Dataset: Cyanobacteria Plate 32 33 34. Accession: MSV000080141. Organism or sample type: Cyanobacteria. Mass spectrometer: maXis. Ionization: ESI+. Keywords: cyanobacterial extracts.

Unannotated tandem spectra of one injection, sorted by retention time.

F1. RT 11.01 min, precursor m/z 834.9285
[
[115.0749] 52
[117.0905] 54
[161.1166] 49
[389.2505] 52
[433.2794] 46
[447.2936] 47
[505.3341] 100
[549.3597] 52
[563.3718] 85
[607.4019] 51
[621.4175] 60
[665.4439] 66
[679.4625] 51
[709.4729] 49
[723.4841] 57
[767.5140] 50
[781.5292] 73
[795.5427] 63
[831.2971] 53
[831.5562] 61
[832.0562] 65
[834.9304] 91
]

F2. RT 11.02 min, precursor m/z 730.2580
[
[117.0912] 91
[161.1177] 49
[375.2363] 55
[389.2518] 51
[433.2770] 61
[447.2936] 55
[491.3216] 80
[505.3380] 51
[535.3438] 47
[549.3622] 97
[563.3754] 59
[593.3865] 76
[607.3969] 67
[621.4205] 48
[637.4190] 48
[651.4323] 68
[652.4255] 49
[665.4460] 83
[679.4622] 50
[695.4593] 55
[709.4734] 100
[723.4922] 73
]

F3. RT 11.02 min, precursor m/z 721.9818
[
[117.0915] 23
[173.1145] 28
[237.1572] 28
[375.2327] 24
[389.2514] 20
[433.2809] 28
[447.2903] 24
[491.3185] 25
[505.3362] 21
[535.3450] 25
[549.3606] 44
[607.4023] 19
[651.4303] 21
[665.4440] 35
[666.4417] 20
[695.4531] 26
[709.4670] 41
[718.4903] 19
[718.9748] 19
[719.4968] 29
[720.2373] 31
[721.9821] 100
]

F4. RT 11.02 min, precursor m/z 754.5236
[
[117.0916] 57
[175.1328] 53
[219.1569] 43
[389.2527] 45
[433.2774] 37
[447.2924] 59
[491.3180] 71
[504.3267] 40
[505.3324] 61
[549.3622] 60
[563.3764] 61
[593.3879] 71
[607.4017] 59
[613.4093] 37
[621.4143] 47
[637.4097] 36
[651.4253] 80
[652.4305] 36
[665.4429] 66
[723.4808] 43
[752.5198] 52
[754.5213] 100
]

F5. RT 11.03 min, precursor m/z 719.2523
[
[117.0912] 79
[161.1176] 43
[175.1355] 48
[208.1364] 45
[375.2343] 91
[389.2520] 54
[433.2775] 42
[477.3076] 56
[491.3198] 52
[505.3375] 68
[535.3446] 64
[549.3588] 100
[563.3734] 71
[593.3846] 86
[607.4001] 54
[608.4094] 51
[621.4144] 50
[651.4280] 70
[665.4521] 83
[709.4689] 68
[715.9890] 44
[719.2615] 48
]

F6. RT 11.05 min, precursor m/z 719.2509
[
[117.0917] 44
[175.1339] 47
[208.1370] 41
[389.2544] 62
[433.2815] 43
[447.2944] 47
[491.3198] 76
[505.3346] 63
[533.3419] 36
[549.3611] 100
[555.3616] 42
[593.3853] 46
[607.4070] 45
[608.4071] 52
[621.4171] 57
[651.4279] 69
[665.4462] 94
[709.4716] 75
[710.4814] 49
[715.2476] 42
[716.4919] 46
[719.2519] 42
]

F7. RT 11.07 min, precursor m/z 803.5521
[
[117.0908] 100
[161.1184] 42
[173.1185] 28
[179.1161] 36
[201.1289] 25
[219.1626] 24
[233.1764] 28
[237.1545] 27
[375.2290] 32
[491.3199] 36
[549.3599] 28
[563.3796] 33
[593.3886] 32
[651.4267] 27
[666.4523] 29
[710.4771] 23
[723.4775] 25
[758.2543] 23
[781.5234] 24
[801.8778] 37
[801.8943] 29
[803.5462] 83
]

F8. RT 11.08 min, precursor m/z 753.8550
[
[103.0748] 42
[113.0603] 42
[117.0915] 62
[161.1191] 60
[266.1776] 41
[366.2315] 47
[375.2400] 54
[433.2796] 72
[447.2941] 54
[477.3082] 56
[491.3195] 100
[535.3464] 60
[549.3604] 66
[593.3914] 67
[607.4028] 92
[651.4335] 91
[665.4444] 90
[695.4567] 49
[709.4747] 43
[721.4603] 50
[751.5286] 43
[753.8584] 57
]

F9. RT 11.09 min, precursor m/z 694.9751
[
[115.0760] 51
[117.0908] 100
[186.1227] 41
[389.2521] 53
[447.2960] 48
[482.3079] 47
[491.3180] 74
[505.3372] 60
[535.3468] 39
[549.3610] 62
[563.3757] 84
[591.3845] 35
[593.3890] 55
[607.3978] 44
[621.4130] 62
[637.4257] 41
[651.4308] 61
[665.4418] 86
[679.4589] 48
[690.9631] 51
[691.4659] 37
[694.9727] 45
]

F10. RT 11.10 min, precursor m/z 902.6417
[
[115.0754] 100
[117.0911] 81
[161.1172] 41
[173.1164] 52
[175.1305] 58
[186.1262] 37
[233.1770] 40
[389.2519] 40
[447.2928] 64
[491.3206] 55
[505.3325] 44
[549.3602] 45
[621.4141] 45
[651.4256] 37
[665.4410] 62
[723.4857] 48
[767.5131] 41
[781.5288] 55
[883.5970] 38
[899.6213] 41
[900.9424] 48
[902.6506] 46
]

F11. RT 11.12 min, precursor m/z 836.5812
[
[97.0658] 19
[117.0926] 53
[161.1177] 31
[175.1334] 38
[389.2509] 22
[433.2769] 25
[447.2959] 28
[491.3196] 21
[505.3362] 36
[549.3611] 24
[563.3785] 41
[619.4055] 23
[621.4160] 40
[665.4434] 30
[679.4593] 20
[723.4879] 37
[781.5235] 21
[826.5589] 22
[834.2662] 19
[834.6083] 34
[834.9311] 25
[836.5812] 100
]

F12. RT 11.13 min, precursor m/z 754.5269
[
[117.0910] 50
[175.1336] 78
[208.1371] 48
[219.1587] 41
[433.2774] 50
[477.3003] 41
[491.3179] 62
[505.3336] 48
[535.3443] 56
[549.3575] 70
[563.3732] 58
[593.3846] 83
[607.4053] 77
[651.4302] 100
[665.4455] 55
[679.4615] 52
[709.4723] 68
[710.4771] 40
[723.4857] 47
[752.5237] 50
[753.0106] 60
[754.5226] 50
]

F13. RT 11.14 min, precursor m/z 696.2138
[
[117.0916] 12
[295.2035] 12
[313.1975] 8
[389.2479] 13
[447.2953] 11
[482.8103] 9
[489.3155] 8
[504.3240] 10
[505.3351] 10
[535.3456] 11
[549.3607] 20
[563.3763] 15
[593.3877] 12
[607.4008] 19
[608.4031] 10
[621.4180] 11
[651.4288] 19
[652.4335] 11
[665.4474] 14
[679.4618] 12
[690.4702] 10
[696.2159] 100
]

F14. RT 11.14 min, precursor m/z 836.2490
[
[115.0755] 40
[117.0913] 63
[175.1334] 51
[331.2053] 36
[389.2484] 45
[433.2787] 38
[447.2901] 57
[491.3173] 40
[505.3318] 77
[549.3602] 44
[561.3646] 33
[563.3748] 75
[607.4050] 55
[621.4190] 47
[665.4459] 41
[679.4610] 46
[723.4860] 53
[781.5306] 39
[794.5195] 40
[830.8970] 50
[834.5884] 41
[836.2527] 100
]

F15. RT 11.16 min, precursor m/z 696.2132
[
[117.0901] 10
[389.2523] 7
[395.2466] 7
[433.2782] 11
[446.2870] 7
[447.2929] 14
[460.3029] 6
[491.3166] 16
[503.3223] 7
[505.3333] 13
[549.3608] 11
[563.3770] 17
[593.3893] 9
[607.4025] 14
[621.4178] 12
[626.4167] 6
[637.4106] 9
[651.4312] 9
[652.4225] 7
[665.4457] 12
[679.4545] 10
[696.2136] 100
]

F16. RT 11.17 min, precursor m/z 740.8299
[
[115.0736] 18
[117.0904] 29
[157.1219] 17
[161.1157] 14
[175.1306] 14
[375.2326] 14
[433.2727] 15
[447.2940] 22
[460.3043] 14
[477.2996] 16
[491.3209] 14
[549.3567] 32
[621.4183] 18
[665.4363] 20
[667.4526] 15
[679.4561] 18
[721.4799] 15
[721.7391] 21
[721.9782] 29
[723.4826] 14
[724.4899] 15
[740.8339] 100
]

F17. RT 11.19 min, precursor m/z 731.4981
[
[117.0914] 74
[161.1175] 43
[175.1348] 42
[219.1609] 35
[331.2166] 45
[389.2534] 54
[433.2808] 47
[447.2924] 50
[453.2913] 35
[477.3059] 43
[491.3185] 60
[526.3317] 41
[549.3596] 59
[593.3846] 61
[607.4017] 61
[637.4148] 41
[651.4254] 56
[665.4433] 49
[696.4584] 40
[709.4676] 40
[723.4860] 44
[731.4986] 100
]

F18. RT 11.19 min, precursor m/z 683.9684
[
[115.0745] 37
[157.1040] 41
[175.1317] 55
[233.1792] 58
[237.1587] 44
[433.2775] 57
[447.2885] 100
[448.2985] 36
[491.3187] 67
[492.3251] 37
[505.3334] 54
[549.3618] 57
[562.3698] 46
[563.3787] 43
[607.4017] 66
[608.4097] 60
[621.4191] 36
[651.4343] 74
[664.4537] 42
[665.4501] 69
[679.4691] 54
[680.4648] 37
]

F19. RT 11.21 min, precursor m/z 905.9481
[
[117.0912] 13
[175.1308] 11
[233.1741] 13
[389.2496] 7
[433.2792] 8
[505.3338] 12
[549.3676] 9
[563.3727] 10
[607.4022] 10
[665.4418] 10
[709.4703] 10
[723.4890] 9
[781.5313] 9
[825.5535] 8
[839.5649] 8
[886.5985] 8
[902.6407] 10
[902.9830] 12
[903.3168] 10
[903.9603] 40
[904.2960] 52
[905.9484] 100
]

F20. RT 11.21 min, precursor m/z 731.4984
[
[117.0909] 42
[161.1164] 40
[175.1320] 45
[179.1156] 36
[266.1759] 33
[389.2518] 35
[491.3146] 40
[505.3346] 42
[535.3452] 40
[549.3591] 56
[563.3757] 52
[593.3846] 39
[607.4024] 88
[621.4174] 52
[651.4290] 36
[665.4453] 68
[686.4377] 43
[687.4397] 44
[709.4713] 58
[726.0160] 35
[727.9973] 39
[731.4997] 100
]

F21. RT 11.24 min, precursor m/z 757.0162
[
[117.0926] 16
[491.3208] 18
[533.3524] 19
[549.3602] 26
[563.3788] 20
[593.3876] 25
[607.4019] 32
[608.4052] 17
[621.4200] 19
[651.4278] 23
[665.4451] 28
[695.4532] 16
[709.4725] 34
[723.4880] 34
[752.5104] 24
[752.7551] 37
[753.5165] 18
[754.5315] 17
[754.8545] 21
[755.1819] 25
[755.5105] 53
[757.0151] 100
]

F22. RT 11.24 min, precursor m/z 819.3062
[
[115.0758] 30
[117.0921] 47
[175.1339] 62
[389.2502] 52
[447.2953] 59
[505.3342] 54
[549.3603] 31
[550.3638] 29
[563.3803] 49
[591.4991] 69
[593.3901] 30
[607.4010] 37
[621.4158] 34
[651.4274] 26
[665.4479] 51
[679.4625] 57
[709.4721] 33
[723.4878] 32
[737.5005] 31
[816.2310] 37
[816.5603] 41
[817.5123] 100
]

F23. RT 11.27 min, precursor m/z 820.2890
[
[115.0745] 48
[117.0908] 88
[157.1033] 49
[173.1170] 47
[175.1330] 53
[389.2497] 35
[447.2924] 71
[491.3162] 54
[503.3168] 35
[505.3350] 66
[563.3756] 54
[591.4937] 75
[593.3872] 45
[607.4020] 42
[621.4163] 61
[665.4454] 76
[679.4601] 57
[723.4863] 50
[737.5046] 49
[817.5109] 98
[817.5763] 48
[820.2871] 100
]

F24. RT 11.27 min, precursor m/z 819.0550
[
[117.0913] 73
[157.1207] 56
[175.1343] 65
[389.2506] 63
[447.2949] 100
[491.3188] 83
[505.3329] 90
[549.3640] 53
[563.3751] 98
[591.4960] 57
[607.4025] 72
[621.4158] 89
[651.4244] 59
[665.4526] 75
[679.4615] 77
[723.4853] 69
[737.5065] 58
[781.5258] 54
[795.5428] 67
[815.5653] 54
[816.5630] 54
[817.5068] 92
]

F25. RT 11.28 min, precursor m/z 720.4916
[
[117.0905] 35
[175.1329] 33
[389.2532] 43
[433.2791] 30
[475.3080] 29
[491.3174] 53
[505.3334] 33
[535.3505] 32
[549.3605] 45
[550.3649] 34
[563.3754] 69
[593.3878] 31
[607.4014] 75
[621.4233] 31
[651.4272] 52
[665.4431] 43
[709.4673] 33
[715.9925] 29
[716.2349] 49
[716.4897] 31
[718.2240] 37
[720.4908] 100
]

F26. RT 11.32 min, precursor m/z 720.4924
[
[117.0926] 33
[175.1329] 30
[375.2344] 28
[389.2536] 30
[433.2789] 29
[447.2934] 34
[491.3216] 38
[492.3207] 29
[505.3340] 40
[535.3427] 39
[549.3629] 73
[550.3703] 28
[563.3803] 42
[593.3823] 28
[607.4017] 62
[608.4044] 28
[621.4143] 44
[651.4330] 44
[665.4402] 70
[709.4701] 46
[716.2396] 38
[720.4926] 100
]

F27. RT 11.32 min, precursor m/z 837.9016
[
[117.0927] 15
[157.1016] 10
[161.1187] 11
[173.1196] 10
[179.1198] 12
[186.1229] 14
[491.3232] 14
[505.3314] 26
[563.3771] 17
[621.4220] 15
[637.4118] 11
[679.4543] 10
[723.4877] 15
[737.5028] 13
[794.7817] 13
[795.5349] 11
[834.2584] 12
[835.2861] 15
[835.5565] 17
[835.9169] 20
[836.2489] 22
[837.9056] 100
]

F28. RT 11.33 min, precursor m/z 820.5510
[
[115.0750] 48
[117.0924] 71
[175.1327] 59
[433.2755] 55
[447.2922] 52
[491.3204] 42
[505.3346] 53
[549.3598] 45
[563.3752] 58
[591.4956] 54
[593.3871] 44
[607.4014] 46
[621.4172] 62
[679.4553] 71
[723.4882] 47
[737.5034] 60
[781.5296] 57
[815.9011] 44
[817.5145] 59
[818.5136] 47
[818.8147] 48
[820.5517] 100
]

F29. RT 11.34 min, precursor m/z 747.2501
[
[115.0757] 12
[179.1168] 17
[219.1590] 17
[233.1713] 14
[375.2350] 17
[389.2441] 14
[433.2727] 22
[491.3211] 28
[505.3351] 13
[535.3504] 19
[549.3591] 17
[593.3838] 21
[607.4041] 29
[651.4258] 23
[652.4301] 14
[665.4458] 21
[666.4431] 13
[709.4680] 15
[721.4706] 12
[743.4920] 17
[745.0259] 12
[747.2509] 100
]

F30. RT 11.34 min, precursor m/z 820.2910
[
[103.0754] 41
[115.0762] 48
[117.0915] 62
[175.1340] 47
[389.2523] 66
[433.2774] 40
[447.2930] 45
[505.3379] 62
[549.3566] 61
[563.3787] 77
[591.4966] 86
[621.4163] 65
[665.4456] 56
[679.4609] 46
[723.4913] 59
[737.5000] 49
[781.5237] 37
[816.8977] 52
[817.5127] 100
[818.5166] 71
[818.5499] 46
[820.2974] 87
]
